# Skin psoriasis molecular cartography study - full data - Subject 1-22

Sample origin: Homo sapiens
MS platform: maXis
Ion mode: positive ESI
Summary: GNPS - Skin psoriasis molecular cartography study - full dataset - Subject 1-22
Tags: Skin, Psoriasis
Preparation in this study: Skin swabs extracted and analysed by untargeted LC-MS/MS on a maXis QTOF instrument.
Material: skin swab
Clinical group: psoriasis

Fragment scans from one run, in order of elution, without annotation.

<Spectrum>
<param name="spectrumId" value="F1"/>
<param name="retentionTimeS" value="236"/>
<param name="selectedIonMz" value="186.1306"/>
<m_z>163.1119 186.1290 164.1148 127.0880 75.0272 93.0361 99.9666 128.0922 181.1143 162.9990 95.0144 165.1097 99.0575 135.0801 101.0362</m_z>
<I>100.0 44.0 19.6 12.0 9.8 8.4 8.2 8.1 7.4 7.3 6.4 5.8 4.2 3.4 3.3</I>
</Spectrum>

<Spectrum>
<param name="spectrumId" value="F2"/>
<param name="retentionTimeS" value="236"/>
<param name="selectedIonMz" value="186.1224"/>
<m_z>163.1148 181.1214 164.1174 145.1068 83.0832 182.1293 127.0890 99.0598 163.1495</m_z>
<I>100.0 47.5 8.9 8.2 6.1 5.2 4.7 4.1 2.3</I>
</Spectrum>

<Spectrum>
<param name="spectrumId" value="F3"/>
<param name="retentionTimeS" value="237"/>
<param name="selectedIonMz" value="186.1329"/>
<m_z>163.1141 186.1289 181.1249 164.1186 145.1036 89.0421 182.1204 167.1056 107.0526 135.0963 99.0646 93.0366 121.0690 165.1222 127.0926 168.0716 79.0170 115.0564</m_z>
<I>100.0 43.1 36.1 7.1 7.0 5.9 5.3 4.7 4.6 4.5 4.0 3.4 3.4 3.3 3.2 3.0 2.9 2.6</I>
</Spectrum>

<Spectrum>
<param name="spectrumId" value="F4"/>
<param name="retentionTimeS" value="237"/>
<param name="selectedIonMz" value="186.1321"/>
<m_z>163.1149 186.1288 181.1216 145.1053 164.1131 182.1272 117.0736 107.0536 75.0245 128.0901</m_z>
<I>100.0 78.6 19.0 18.6 15.9 11.3 10.8 7.2 5.8 5.2</I>
</Spectrum>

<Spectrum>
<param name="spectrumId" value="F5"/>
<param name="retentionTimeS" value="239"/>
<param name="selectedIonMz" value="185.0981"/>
<m_z>163.1149 181.1231 145.1036 93.0405 180.0242 164.1146 179.1089 79.0232 182.1196 182.1324 162.0090 127.0937 165.1207 163.8577</m_z>
<I>100.0 77.1 19.9 6.4 5.6 4.9 4.9 4.4 4.1 4.1 4.0 3.8 3.8 2.4</I>
</Spectrum>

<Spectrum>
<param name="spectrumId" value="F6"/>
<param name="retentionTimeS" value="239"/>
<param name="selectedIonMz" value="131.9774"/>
<m_z>116.0496 105.0680 86.1545</m_z>
<I>100.0 67.1 25.4</I>
</Spectrum>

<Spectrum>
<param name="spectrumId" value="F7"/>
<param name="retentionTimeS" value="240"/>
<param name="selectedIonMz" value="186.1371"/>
<m_z>163.1151 181.1237 164.1168 145.1170 141.9901 146.1061 182.1288 95.0391 171.0935 128.9477 183.1279 107.0508 163.9590</m_z>
<I>100.0 66.6 28.1 9.6 9.3 9.3 8.4 7.4 6.6 6.1 5.8 4.5 4.3</I>
</Spectrum>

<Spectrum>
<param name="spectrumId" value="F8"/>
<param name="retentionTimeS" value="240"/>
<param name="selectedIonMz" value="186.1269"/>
<m_z>163.1136 186.1290 181.1279 127.0935 145.1051 89.0443 161.1070 161.9734 146.1099 182.1282 75.0246 164.1204 181.9516</m_z>
<I>100.0 87.2 32.6 17.9 15.6 12.6 8.6 7.6 6.9 6.9 5.3 4.2 3.0</I>
</Spectrum>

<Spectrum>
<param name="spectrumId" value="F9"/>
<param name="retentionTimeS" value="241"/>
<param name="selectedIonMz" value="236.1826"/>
<m_z>86.0968 176.0306 219.1077 135.0244</m_z>
<I>100.0 14.4 14.1 7.0</I>
</Spectrum>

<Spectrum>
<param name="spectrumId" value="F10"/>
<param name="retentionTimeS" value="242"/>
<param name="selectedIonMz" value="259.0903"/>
<m_z>134.0687 257.2378 159.0760 201.0660 243.1357 143.1111 255.0856 75.0561 231.1145 235.0338</m_z>
<I>100.0 74.0 61.4 59.4 54.2 48.9 43.8 40.6 37.5 12.5</I>
</Spectrum>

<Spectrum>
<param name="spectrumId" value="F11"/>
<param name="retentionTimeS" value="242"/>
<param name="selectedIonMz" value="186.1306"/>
<m_z>186.1309 163.1133 181.1217 145.1028 164.1118 146.1019 182.1378 90.0443 97.9693 89.0419 139.0792 81.0685 126.0868 107.0462 95.0168 127.0923 181.9550 146.9636</m_z>
<I>100.0 77.0 46.4 35.5 13.3 12.5 12.4 8.5 6.7 5.9 5.9 5.6 5.3 4.8 4.2 3.4 3.4 1.9</I>
</Spectrum>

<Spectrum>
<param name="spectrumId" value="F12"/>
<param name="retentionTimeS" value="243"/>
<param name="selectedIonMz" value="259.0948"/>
<m_z>259.0915 257.2448 83.0512 173.0654 189.1275 151.0374 236.9341 207.1376 222.1009</m_z>
<I>100.0 25.8 21.7 13.7 12.9 11.1 10.8 7.7 2.8</I>
</Spectrum>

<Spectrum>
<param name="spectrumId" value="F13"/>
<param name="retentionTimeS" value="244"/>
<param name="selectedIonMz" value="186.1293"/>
<m_z>163.1146 186.1314 164.1151 127.0910 145.1014 181.1240 107.0571 181.9471 146.0998 121.0629 128.0965 99.0583 120.9769 180.0191</m_z>
<I>100.0 46.0 22.3 21.7 19.3 17.4 7.0 6.1 5.7 4.8 4.6 4.5 4.1 4.1</I>
</Spectrum>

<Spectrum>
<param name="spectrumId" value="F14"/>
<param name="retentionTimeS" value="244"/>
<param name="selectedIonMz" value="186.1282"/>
<m_z>163.1150 181.1264 93.0335 127.0940 182.1259 165.1166 84.9607 145.1032 140.1423 95.0163 135.0833 164.1244 77.0035 146.1035 79.0183</m_z>
<I>100.0 43.6 12.8 9.2 9.2 8.8 7.7 7.3 6.7 6.1 6.1 5.4 5.3 4.8 2.5</I>
</Spectrum>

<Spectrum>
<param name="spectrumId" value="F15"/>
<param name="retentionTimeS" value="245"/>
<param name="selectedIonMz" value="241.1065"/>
<m_z>229.0954 181.0418 181.1053</m_z>
<I>100.0 70.2 29.8</I>
</Spectrum>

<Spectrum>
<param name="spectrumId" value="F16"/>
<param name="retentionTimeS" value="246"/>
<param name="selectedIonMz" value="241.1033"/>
<m_z>241.1024 187.1400 149.9244 183.1288 109.0597</m_z>
<I>100.0 15.6 11.8 10.6 4.8</I>
</Spectrum>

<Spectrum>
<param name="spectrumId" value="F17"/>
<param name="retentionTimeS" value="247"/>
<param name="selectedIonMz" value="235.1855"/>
<m_z>86.0972 125.0326 181.0892 217.1083 169.0819 208.9653 169.9908 177.0653 175.0606</m_z>
<I>100.0 31.7 28.7 28.7 24.3 20.4 20.0 16.1 14.8</I>
</Spectrum>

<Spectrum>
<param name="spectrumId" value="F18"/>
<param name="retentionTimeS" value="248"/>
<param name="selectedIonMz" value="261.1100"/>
<m_z>261.1119 215.1316 95.0607 205.1219</m_z>
<I>100.0 16.2 15.6 4.5</I>
</Spectrum>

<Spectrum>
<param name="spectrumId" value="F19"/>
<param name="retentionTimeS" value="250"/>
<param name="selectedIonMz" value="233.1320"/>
<m_z>233.1294 175.0839 218.1011 105.0667 155.0867 91.0511 191.0552 151.0750 216.1596 150.9353 196.9243 191.0906 204.0899 203.2443</m_z>
<I>100.0 13.6 13.1 12.0 11.8 11.0 10.5 10.1 8.8 8.6 7.8 7.3 6.2 3.4</I>
</Spectrum>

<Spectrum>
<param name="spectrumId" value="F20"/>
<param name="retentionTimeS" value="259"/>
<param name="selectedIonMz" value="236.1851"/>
<m_z>236.1840 86.0940 219.1720 137.0941 136.9204 207.1549 212.9880 211.9525 80.9443</m_z>
<I>100.0 75.7 31.7 29.7 26.2 22.8 21.3 20.3 17.8</I>
</Spectrum>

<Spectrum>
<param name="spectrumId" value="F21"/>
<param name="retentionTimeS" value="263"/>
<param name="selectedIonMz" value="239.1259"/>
<m_z>239.1237 235.9899 199.0768 201.0867 164.0783 197.9879 217.9836</m_z>
<I>100.0 16.6 9.4 9.2 7.3 6.6 4.1</I>
</Spectrum>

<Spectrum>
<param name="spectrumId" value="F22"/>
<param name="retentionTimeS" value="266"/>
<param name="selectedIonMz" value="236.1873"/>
<m_z>86.0946 125.0309 109.1050 199.1447 151.0955 199.9283 142.9870 224.7486</m_z>
<I>100.0 31.5 28.3 28.3 23.9 19.6 6.0 6.0</I>
</Spectrum>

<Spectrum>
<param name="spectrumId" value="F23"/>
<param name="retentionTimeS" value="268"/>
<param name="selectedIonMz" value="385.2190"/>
<m_z>385.2171 153.1247 255.1170 351.2193 295.1050 80.9452 171.1174 383.2133 247.0929 309.1421 231.0379 223.1324 322.1324 383.1081</m_z>
<I>100.0 26.7 25.9 24.2 22.0 21.6 21.6 21.2 18.6 17.8 15.7 15.3 11.9 11.9</I>
</Spectrum>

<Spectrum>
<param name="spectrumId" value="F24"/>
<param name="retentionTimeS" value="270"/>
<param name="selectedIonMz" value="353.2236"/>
<m_z>351.2109 251.1245 269.1453 319.2950</m_z>
<I>100.0 34.7 33.1 28.9</I>
</Spectrum>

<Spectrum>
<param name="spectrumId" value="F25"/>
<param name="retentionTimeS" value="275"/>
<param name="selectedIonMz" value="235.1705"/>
<m_z>86.0992 125.0342 136.0066 99.9822 198.9466 230.0014 218.1038</m_z>
<I>100.0 90.7 70.7 67.7 63.1 63.1 24.6</I>
</Spectrum>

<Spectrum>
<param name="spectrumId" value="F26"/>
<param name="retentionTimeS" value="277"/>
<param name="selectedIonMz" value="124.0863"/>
<m_z>124.0877 108.8368</m_z>
<I>100.0 4.9</I>
</Spectrum>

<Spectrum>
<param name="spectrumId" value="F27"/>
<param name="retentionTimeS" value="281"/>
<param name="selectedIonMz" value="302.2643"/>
<m_z>266.2524 267.2521 248.2363 265.2545 284.2631 86.0603 237.2343 243.1310 236.2474 212.0009 236.2252 177.0680</m_z>
<I>100.0 31.7 22.5 20.9 16.9 15.3 14.6 13.0 10.3 9.5 9.3 8.2</I>
</Spectrum>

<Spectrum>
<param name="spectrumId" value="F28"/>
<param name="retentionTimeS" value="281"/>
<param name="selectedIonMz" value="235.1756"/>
<m_z>235.1792 86.0965 139.0708 140.9966 136.0076 213.0137 229.0007</m_z>
<I>100.0 16.3 7.1 6.5 5.9 5.9 5.0</I>
</Spectrum>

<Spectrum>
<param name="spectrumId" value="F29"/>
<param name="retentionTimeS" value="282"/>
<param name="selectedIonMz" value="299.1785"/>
<m_z>257.2507 236.1727 107.0507 261.1785 275.2486</m_z>
<I>100.0 75.7 59.2 29.1 29.1</I>
</Spectrum>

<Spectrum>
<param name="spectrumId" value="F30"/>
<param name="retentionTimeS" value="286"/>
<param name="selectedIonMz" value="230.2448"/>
<m_z>230.2475 149.9388 77.0783 170.9110</m_z>
<I>100.0 15.3 5.7 4.2</I>
</Spectrum>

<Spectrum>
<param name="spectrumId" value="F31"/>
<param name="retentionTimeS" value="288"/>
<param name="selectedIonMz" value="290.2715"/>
<m_z>290.2686 242.2618 254.0585 230.0960 288.2488 282.0009 151.9819 118.0833 273.1297 179.1175 179.0712 151.1015 204.1137 237.2209 248.1495 254.2502</m_z>
<I>100.0 19.8 15.3 12.9 12.9 12.7 11.4 10.8 10.8 9.6 9.4 8.8 7.3 7.3 6.5 6.5</I>
</Spectrum>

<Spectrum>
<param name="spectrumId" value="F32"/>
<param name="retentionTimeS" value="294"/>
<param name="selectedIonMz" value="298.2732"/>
<m_z>280.2607 298.2689 250.2517 281.2628 257.2426 252.2576 279.2019 94.0674 113.1316 233.2168 79.9820 248.2389</m_z>
<I>100.0 53.3 14.8 14.8 14.3 13.5 13.3 12.4 12.2 12.0 11.1 9.8</I>
</Spectrum>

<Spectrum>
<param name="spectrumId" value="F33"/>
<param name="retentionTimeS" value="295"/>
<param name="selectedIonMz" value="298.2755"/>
<m_z>280.2641 298.2711 257.2419 197.1847 239.2358 239.1346 199.1319 281.2631 250.2532 117.0718 268.2611 213.1848 251.2526 262.1858 238.0950</m_z>
<I>100.0 60.8 40.9 36.8 19.9 19.6 18.6 18.6 15.2 14.2 14.2 13.5 13.5 11.5 9.8</I>
</Spectrum>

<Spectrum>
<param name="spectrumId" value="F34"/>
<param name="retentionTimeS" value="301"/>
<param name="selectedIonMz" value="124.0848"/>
<m_z>124.0875 106.0321</m_z>
<I>100.0 7.3</I>
</Spectrum>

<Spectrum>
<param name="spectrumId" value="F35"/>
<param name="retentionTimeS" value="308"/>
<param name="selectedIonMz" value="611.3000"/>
<m_z>611.3078 424.2066 197.0775 419.1992 355.2120 315.1106 343.1899 263.0523 437.2312 227.1271 439.2248 391.0615 608.2885 567.0615 301.1432</m_z>
<I>100.0 28.1 19.4 19.4 17.9 16.4 16.1 15.1 13.6 12.7 11.1 10.5 8.0 7.7 5.2</I>
</Spectrum>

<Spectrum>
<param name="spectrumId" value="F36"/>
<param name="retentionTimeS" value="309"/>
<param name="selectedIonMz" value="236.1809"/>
<m_z>236.1821 86.0947 151.0697</m_z>
<I>100.0 30.7 12.6</I>
</Spectrum>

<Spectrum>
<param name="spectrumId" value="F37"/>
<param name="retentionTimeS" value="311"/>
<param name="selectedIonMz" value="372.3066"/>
<m_z>372.3110 253.2169 254.2183 224.9242 335.2139 324.9124 349.2145 189.0467 268.2675 309.1831 225.9326 295.0830 353.2728 226.0729 173.0614 331.9826 300.0010</m_z>
<I>100.0 61.7 26.6 19.7 14.0 13.6 13.0 12.1 11.7 10.5 10.3 9.6 9.2 8.4 7.3 6.7 6.5</I>
</Spectrum>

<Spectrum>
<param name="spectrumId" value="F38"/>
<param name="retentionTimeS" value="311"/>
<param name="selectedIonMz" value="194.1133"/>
<m_z>194.1135 132.0855 117.9926 117.1074</m_z>
<I>100.0 28.5 21.3 15.6</I>
</Spectrum>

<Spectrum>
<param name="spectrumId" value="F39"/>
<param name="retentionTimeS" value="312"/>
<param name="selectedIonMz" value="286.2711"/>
<m_z>268.2631 197.1992 85.1021 239.1945 113.1033 251.2440 269.1401 111.0809 238.2472 269.2740 226.1019 249.2389 164.0418 271.7580</m_z>
<I>100.0 23.7 16.7 15.1 14.6 14.6 12.9 12.4 8.6 7.6 6.6 6.1 5.6 4.5</I>
</Spectrum>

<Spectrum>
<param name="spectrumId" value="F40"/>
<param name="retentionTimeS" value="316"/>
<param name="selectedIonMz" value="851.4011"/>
<m_z>437.1941 438.1987 808.0115 439.2000 500.9958 119.0818 297.9341 808.9862 671.0137 254.1837 254.9764 451.9354 228.1220 468.1128 299.9299 763.1993 655.9852 810.0425</m_z>
<I>100.0 29.2 19.5 8.3 4.8 4.0 4.0 4.0 3.8 3.7 3.7 3.7 3.6 3.6 3.5 3.3 3.2 3.0</I>
</Spectrum>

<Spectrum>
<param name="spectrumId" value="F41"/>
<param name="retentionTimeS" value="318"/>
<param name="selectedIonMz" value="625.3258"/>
<m_z>622.0280 625.3198 623.0336 287.9476 541.0038 266.9229 477.9911 558.0166 352.9706 211.0938 232.9228 289.9411 354.9392 413.9755 267.9492 393.9657 540.0186 227.1270</m_z>
<I>100.0 37.6 31.6 11.0 8.9 7.5 7.1 7.0 6.7 6.5 6.4 6.4 5.7 5.6 5.3 4.9 4.9 4.9</I>
</Spectrum>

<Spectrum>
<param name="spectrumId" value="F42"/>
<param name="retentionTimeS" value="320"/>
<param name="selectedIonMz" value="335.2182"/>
<m_z>216.0441 333.2240 315.2474 310.8524 298.2463</m_z>
<I>100.0 72.6 58.9 50.7 42.5</I>
</Spectrum>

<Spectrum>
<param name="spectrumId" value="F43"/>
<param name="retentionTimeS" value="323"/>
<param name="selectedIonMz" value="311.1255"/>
<m_z>311.1248 101.0632 127.1475 144.9422 252.2034 275.1999</m_z>
<I>100.0 15.0 13.8 11.4 9.2 9.0</I>
</Spectrum>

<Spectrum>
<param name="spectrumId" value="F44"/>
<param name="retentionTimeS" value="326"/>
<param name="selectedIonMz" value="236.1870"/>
<m_z>86.0967 88.0398</m_z>
<I>100.0 34.2</I>
</Spectrum>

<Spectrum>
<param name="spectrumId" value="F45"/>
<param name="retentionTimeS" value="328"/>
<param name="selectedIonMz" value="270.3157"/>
<m_z>270.3125 158.1963 251.1654 211.9878 234.1933 171.1416 268.7752 185.1982</m_z>
<I>100.0 10.7 7.3 6.0 5.4 4.3 4.2 3.7</I>
</Spectrum>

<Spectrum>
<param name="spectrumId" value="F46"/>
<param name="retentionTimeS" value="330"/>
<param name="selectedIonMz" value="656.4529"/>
<m_z>282.2809 300.2890 283.2773 301.2854 284.2830 233.9735 264.2619 151.0951 252.2669 317.1208 153.0916 284.8168 523.2877 643.3484 262.2452 265.2485 569.3137 259.0780</m_z>
<I>100.0 71.9 16.7 9.4 9.3 7.4 7.4 5.9 5.6 5.6 5.1 5.1 5.1 5.1 4.9 4.7 4.7 4.6</I>
</Spectrum>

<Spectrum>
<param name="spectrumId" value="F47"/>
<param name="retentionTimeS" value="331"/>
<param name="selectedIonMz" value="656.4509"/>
<m_z>282.2791 300.2868 301.2931 283.2891 252.2645 307.0956 351.0485 264.2687 379.1502 160.1059 193.1493 167.0685 363.1832 247.1676 133.0838 269.1472 555.3300 477.2615</m_z>
<I>100.0 58.2 29.2 27.9 19.0 18.8 17.7 17.4 17.2 16.6 16.6 16.4 13.7 13.4 12.9 12.6 12.6 12.3</I>
</Spectrum>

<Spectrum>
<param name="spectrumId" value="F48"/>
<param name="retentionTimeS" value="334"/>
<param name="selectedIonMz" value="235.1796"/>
<m_z>86.0953 125.0314 176.8927 175.0705</m_z>
<I>100.0 44.8 43.1 38.8</I>
</Spectrum>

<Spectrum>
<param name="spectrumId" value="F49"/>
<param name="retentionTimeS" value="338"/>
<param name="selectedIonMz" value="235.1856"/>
<m_z>125.0322 86.0973 229.9948 168.9673 80.9932</m_z>
<I>100.0 94.5 87.7 65.8 49.3</I>
</Spectrum>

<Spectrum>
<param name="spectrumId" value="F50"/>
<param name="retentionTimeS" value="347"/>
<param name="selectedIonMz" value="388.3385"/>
<m_z>388.3380 269.2455 270.2507 273.0297 149.0184 331.2027 269.7015 288.1862 368.2371 334.9210 367.1263 361.2823 125.1300</m_z>
<I>100.0 97.0 22.4 7.1 4.7 4.7 4.6 4.2 3.5 3.1 3.1 2.8 2.2</I>
</Spectrum>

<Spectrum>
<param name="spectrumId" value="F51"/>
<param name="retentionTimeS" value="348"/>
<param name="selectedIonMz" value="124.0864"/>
<m_z>124.0872 107.0607</m_z>
<I>100.0 7.7</I>
</Spectrum>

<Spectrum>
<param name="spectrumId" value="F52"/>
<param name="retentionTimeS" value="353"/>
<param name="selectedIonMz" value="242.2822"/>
<m_z>175.0989 209.0729 224.1726</m_z>
<I>100.0 63.2 16.1</I>
</Spectrum>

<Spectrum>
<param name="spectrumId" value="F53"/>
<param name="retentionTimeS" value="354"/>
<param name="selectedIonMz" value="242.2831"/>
<m_z>242.2813 181.0528 223.1675</m_z>
<I>100.0 11.8 3.5</I>
</Spectrum>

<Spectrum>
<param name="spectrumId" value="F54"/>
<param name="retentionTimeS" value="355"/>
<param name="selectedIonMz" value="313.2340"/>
<m_z>279.2300 209.1669 95.0841 98.0466 166.0930 111.1158 271.1627 271.2542 127.1512</m_z>
<I>100.0 44.2 33.7 31.5 28.7 21.5 19.9 17.1 16.6</I>
</Spectrum>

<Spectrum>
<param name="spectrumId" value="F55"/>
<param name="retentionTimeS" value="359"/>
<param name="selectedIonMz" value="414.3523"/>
<m_z>295.2643 414.3495 319.2856 168.0323 107.0840 412.2173 185.0880 351.1527 296.2660 353.2606 201.1247 362.9018 301.3338 296.9015</m_z>
<I>100.0 80.3 42.7 24.8 24.1 21.9 19.7 18.6 18.2 16.8 14.6 13.5 9.5 5.5</I>
</Spectrum>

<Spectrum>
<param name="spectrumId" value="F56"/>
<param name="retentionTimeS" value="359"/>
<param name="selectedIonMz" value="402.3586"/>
<m_z>283.2657 402.3529 400.3523 259.1672 319.2893 365.2599 384.2927 165.1217 296.2895 321.2147 284.2662 284.3522 400.1792 358.3678 179.0961 297.3011</m_z>
<I>100.0 71.8 20.2 14.6 12.9 11.2 11.2 10.9 10.7 10.5 9.0 8.3 8.3 5.4 5.1 4.6</I>
</Spectrum>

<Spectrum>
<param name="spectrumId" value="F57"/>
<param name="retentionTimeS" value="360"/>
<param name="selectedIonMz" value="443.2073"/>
<m_z>443.2041 425.2596 201.1623 145.0503 199.1471 325.2047 142.9391 364.3649 329.1827 423.3180 387.3152 189.1610 364.9930</m_z>
<I>100.0 13.3 12.1 11.3 11.3 10.5 9.9 9.9 7.4 7.4 6.4 6.0 5.6</I>
</Spectrum>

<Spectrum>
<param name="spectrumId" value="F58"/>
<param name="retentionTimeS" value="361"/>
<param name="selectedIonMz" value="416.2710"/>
<m_z>295.2631 414.3638 319.2775 281.2517 320.2867 151.1093 399.1908 187.1378 271.1725 196.0718 298.2151 173.0988 383.3286 399.2181 252.2481 312.2944 369.1603 213.2198</m_z>
<I>100.0 75.0 48.9 37.1 37.1 25.8 21.6 20.8 20.1 19.7 19.3 18.9 18.9 17.8 17.0 15.1 14.8 13.6</I>
</Spectrum>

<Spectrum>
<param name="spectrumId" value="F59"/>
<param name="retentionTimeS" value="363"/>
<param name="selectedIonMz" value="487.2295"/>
<m_z>487.2284 419.1707 261.2262 408.3583 422.3071 437.1929 328.2429 184.1125 364.2220 438.2071 449.1530 453.1809 471.3247 432.2941 365.1326 382.2676 133.0885 401.1734</m_z>
<I>100.0 16.4 12.5 12.5 12.2 12.2 10.5 9.8 9.6 9.1 9.1 9.1 9.1 8.5 8.4 8.0 7.8 7.8</I>
</Spectrum>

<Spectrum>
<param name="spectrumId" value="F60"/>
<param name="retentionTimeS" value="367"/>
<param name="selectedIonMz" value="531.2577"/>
<m_z>531.2582 451.3695 283.1727 412.3139 265.2077 493.3725 355.1355 309.1958 189.0412 497.3554 489.2115 529.2593 177.1241 363.0744 469.3851 403.2237 411.2827 453.3167</m_z>
<I>100.0 21.7 17.3 15.2 13.6 12.1 11.5 9.4 8.9 7.0 6.8 6.8 6.3 6.3 6.3 5.8 5.8 5.3</I>
</Spectrum>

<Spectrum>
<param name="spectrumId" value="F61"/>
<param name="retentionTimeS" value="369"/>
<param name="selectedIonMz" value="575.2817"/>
<m_z>575.2828 133.0882 127.0700 221.1419 319.2261 241.1115 385.2334 97.0636 313.1413 168.0427 455.3422 456.3416 469.0391 285.1442 90.0653 243.1277 284.1804 367.1873</m_z>
<I>100.0 8.0 3.3 3.2 3.2 3.0 3.0 2.9 2.8 2.6 2.6 2.5 2.5 2.4 2.4 2.4 2.4 2.3</I>
</Spectrum>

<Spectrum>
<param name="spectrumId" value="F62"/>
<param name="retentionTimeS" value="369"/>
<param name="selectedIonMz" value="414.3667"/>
<m_z>282.2466 363.2234 408.2658 310.3133 142.9416 370.2422 333.2980 173.0413 369.1957 395.3027 287.1867 309.2873 171.1269</m_z>
<I>100.0 93.9 92.3 83.1 80.0 70.8 67.7 61.5 56.9 56.9 53.8 49.2 40.0</I>
</Spectrum>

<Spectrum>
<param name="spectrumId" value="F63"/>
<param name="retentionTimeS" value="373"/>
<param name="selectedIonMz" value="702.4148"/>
<m_z>605.4208 606.4340 607.4080 607.4398 309.2821 699.4112 622.3904 277.1020 419.2494 97.1030 101.0613 266.2603 489.3113 381.1894 660.5356 435.8959 621.4268 227.1810</m_z>
<I>100.0 30.4 12.0 10.3 9.2 7.0 6.9 6.3 6.2 6.2 6.0 5.6 5.0 4.8 4.8 4.7 4.6 4.2</I>
</Spectrum>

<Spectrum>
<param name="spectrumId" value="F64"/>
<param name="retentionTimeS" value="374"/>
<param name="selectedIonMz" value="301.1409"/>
<m_z>301.1373 209.1081 229.1355 259.1263 235.1731 190.0930 299.3431</m_z>
<I>100.0 12.8 8.6 8.6 7.1 6.9 6.1</I>
</Spectrum>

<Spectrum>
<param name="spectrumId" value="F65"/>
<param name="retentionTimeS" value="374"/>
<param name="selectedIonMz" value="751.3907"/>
<m_z>751.3865 631.4314 651.4553 304.8551 317.2809 650.4522 243.1359 338.2744 543.3806 135.0447 467.0391 651.1753 369.2861 137.0049 451.3225 748.0558 309.2000 372.2415</m_z>
<I>100.0 25.6 13.0 9.0 8.8 8.5 7.5 7.0 6.9 6.8 6.8 6.2 6.0 5.7 5.7 5.4 5.3 4.9</I>
</Spectrum>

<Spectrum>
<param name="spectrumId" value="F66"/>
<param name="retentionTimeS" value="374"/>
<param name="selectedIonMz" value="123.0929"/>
<m_z>123.0924 118.7781</m_z>
<I>100.0 27.7</I>
</Spectrum>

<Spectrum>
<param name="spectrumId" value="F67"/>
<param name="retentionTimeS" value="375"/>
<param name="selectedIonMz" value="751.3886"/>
<m_z>751.3887 650.4449 631.4376 656.0095 353.2197 651.4722 275.1302 716.3594 476.1765 748.4454 671.5031 633.4575 117.0939 151.0993 284.2699 386.1599 467.3452 732.4193</m_z>
<I>100.0 8.7 8.2 5.3 5.2 5.1 4.9 4.8 4.8 4.8 4.7 4.6 4.5 4.3 4.0 4.0 3.9 3.9</I>
</Spectrum>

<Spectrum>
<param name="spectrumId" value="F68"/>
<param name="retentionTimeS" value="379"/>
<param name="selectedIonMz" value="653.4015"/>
<m_z>653.4094 184.0713 321.2286 199.1247 178.1178 175.0948 593.3381 121.1029 123.1154 185.0763 225.1213 224.0673 458.2490 186.9882 254.1539 355.1974 555.0248 411.2468</m_z>
<I>100.0 30.3 29.5 24.0 20.1 18.5 17.6 16.5 16.0 15.7 15.7 15.1 15.1 14.6 14.3 14.3 14.1 13.2</I>
</Spectrum>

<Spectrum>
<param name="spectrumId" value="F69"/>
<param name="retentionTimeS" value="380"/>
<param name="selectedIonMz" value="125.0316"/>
<m_z>125.0352 119.9521 102.9764 84.9574</m_z>
<I>100.0 55.9 38.7 23.4</I>
</Spectrum>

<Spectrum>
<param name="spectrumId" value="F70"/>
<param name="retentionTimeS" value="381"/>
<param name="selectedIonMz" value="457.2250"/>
<m_z>457.2214 395.1874 440.0075 434.1930 327.2635 135.1189 177.1113 133.0828 230.2494 310.3002 302.0638 414.2702 439.3012</m_z>
<I>100.0 18.4 16.9 16.4 14.9 13.9 13.6 12.9 10.9 8.8 8.3 6.1 4.5</I>
</Spectrum>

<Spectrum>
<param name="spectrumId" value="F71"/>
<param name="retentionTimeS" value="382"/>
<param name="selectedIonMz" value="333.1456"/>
<m_z>333.1492 308.2061 151.1018 331.2100 177.1330 233.1476 177.0925 119.0509 231.9684 86.8925</m_z>
<I>100.0 23.8 17.0 15.8 14.6 14.3 13.8 13.1 11.9 2.7</I>
</Spectrum>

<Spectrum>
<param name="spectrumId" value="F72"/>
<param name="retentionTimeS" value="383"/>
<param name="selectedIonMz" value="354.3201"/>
<m_z>354.3248 331.3053 102.0359 131.0870 324.3392 313.2906 324.3123 305.2073 309.1404 261.2202 147.0846 149.1046 268.2458 331.1469 335.3035 311.2720 308.3356 192.9998</m_z>
<I>100.0 91.7 20.3 18.9 18.9 16.2 15.0 14.7 14.7 13.6 13.3 13.3 12.1 11.2 10.3 10.0 8.9 7.4</I>
</Spectrum>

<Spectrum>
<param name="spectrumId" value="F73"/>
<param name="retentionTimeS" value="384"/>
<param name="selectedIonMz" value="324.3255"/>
<m_z>324.3287 263.2047 293.2232 176.0373 265.2480 283.2635</m_z>
<I>100.0 15.2 13.9 12.6 9.9 9.6</I>
</Spectrum>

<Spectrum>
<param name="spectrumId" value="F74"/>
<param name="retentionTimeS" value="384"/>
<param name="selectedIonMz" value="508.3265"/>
<m_z>310.2804 309.2843 508.3285 231.1138 200.0515 365.2930 457.2455 205.0679 223.0942 212.1487 428.3666 506.1679 450.3744 431.2308 465.3348 244.0804 474.2026 505.3375</m_z>
<I>100.0 87.4 68.9 41.0 35.1 34.4 33.8 33.1 33.1 32.4 32.4 29.8 28.5 27.1 27.1 26.5 23.8 23.8</I>
</Spectrum>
